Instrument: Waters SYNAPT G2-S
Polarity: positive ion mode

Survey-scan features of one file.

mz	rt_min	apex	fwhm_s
303.906	4.52	5.0e2	6
792.796	4.52	4.9e2	17
696.824	4.52	4.8e2	6
401.952	4.52	4.3e2	4
205.998	4.54	2.1e3	7
464.878	4.54	1.5e3	4
179.982	4.54	7.7e2	7
266.998	4.54	6.5e2	8
308.039	4.54	4.3e2	4
160.097	4.54	3.9e2	19
267.110	4.56	1.5e3	5
790.817	4.56	1.3e3	5
368.899	4.56	1.2e3	7
427.969	4.56	9.6e2	5
531.868	4.56	6.0e2	6
205.929	4.56	5.1e2	7
207.996	4.56	4.7e2	3
777.901	4.58	1.1e3	8
815.856	4.58	1.1e3	6
182.058	4.58	9.5e2	7
654.883	4.58	9.4e2	6
242.079	4.58	8.5e2	5
694.841	4.58	7.7e2	5
212.079	4.58	6.8e2	7
817.856	4.58	4.8e2	6
323.038	4.58	4.2e2	11
279.110	4.58	4.0e2	5
360.361	4.60	1.8e3	15
652.884	4.60	1.7e3	7
739.947	4.60	1.5e3	9
227.042	4.60	1.0e3	10
491.913	4.60	9.9e2	8
616.925	4.60	7.8e2	7
511.898	4.60	7.5e2	6
328.944	4.60	6.5e2	10
779.900	4.60	6.3e2	6
185.960	4.60	5.0e2	8
144.048	4.60	3.9e2	11
145.050	4.62	2.2e3	8
304.299	4.62	2.1e3	14
262.164	4.62	1.9e3	8
144.102	4.62	1.8e3	11
614.933	4.62	1.1e3	7
739.935	4.62	7.8e2	10
348.930	4.62	7.2e2	9
188.128	4.62	6.1e2	7
821.431	4.62	5.4e2	6
658.459	4.62	4.7e2	11
803.451	4.62	4.7e2	9
270.085	4.62	4.2e2	9
678.435	4.62	3.8e2	7
355.262	4.64	2.2e3	15
576.975	4.64	1.9e3	12
285.155	4.64	9.0e2	14
427.135	4.64	8.9e2	14
845.978	4.64	6.1e2	12
846.985	4.64	5.5e2	10
802.452	4.64	5.3e2	6
595.951	4.64	3.9e2	10
239.139	4.66	9.6e2	7
783.475	4.66	6.5e2	7
325.138	4.66	6.1e2	13
765.487	4.66	5.5e2	5
595.955	4.66	4.8e2	8
596.952	4.66	4.6e2	5
127.020	4.66	3.9e2	12
723.965	4.66	3.8e2	4
199.107	4.67	1.8e3	5
829.000	4.67	1.4e3	13
206.102	4.67	1.4e3	8
720.967	4.67	8.7e2	11
683.012	4.67	8.0e2	9
784.473	4.67	8.0e2	7
640.482	4.67	6.2e2	5
290.988	4.67	4.9e2	11
241.154	4.69	2.2e3	12
271.060	4.69	2.0e3	5
373.272	4.69	1.2e3	15
123.056	4.69	9.7e2	9
444.161	4.69	9.2e2	10
614.926	4.69	7.4e2	5
127.024	4.69	7.2e2	15
764.497	4.69	6.7e2	8
639.483	4.69	6.6e2	6
245.149	4.69	6.4e2	5
188.092	4.69	5.3e2	14
138.055	4.69	4.8e2	9
157.097	4.69	4.5e2	10
659.455	4.69	4.3e2	12
808.025	4.71	9.2e2	7
809.025	4.71	8.1e2	8
557.998	4.71	8.0e2	7
124.087	4.71	6.7e2	11
143.082	4.71	6.6e2	8
664.533	4.71	6.3e2	9
213.122	4.71	6.0e2	5
290.991	4.71	5.9e2	11
602.525	4.71	5.5e2	6
166.072	4.71	5.4e2	12
664.033	4.72	2.0e3	10
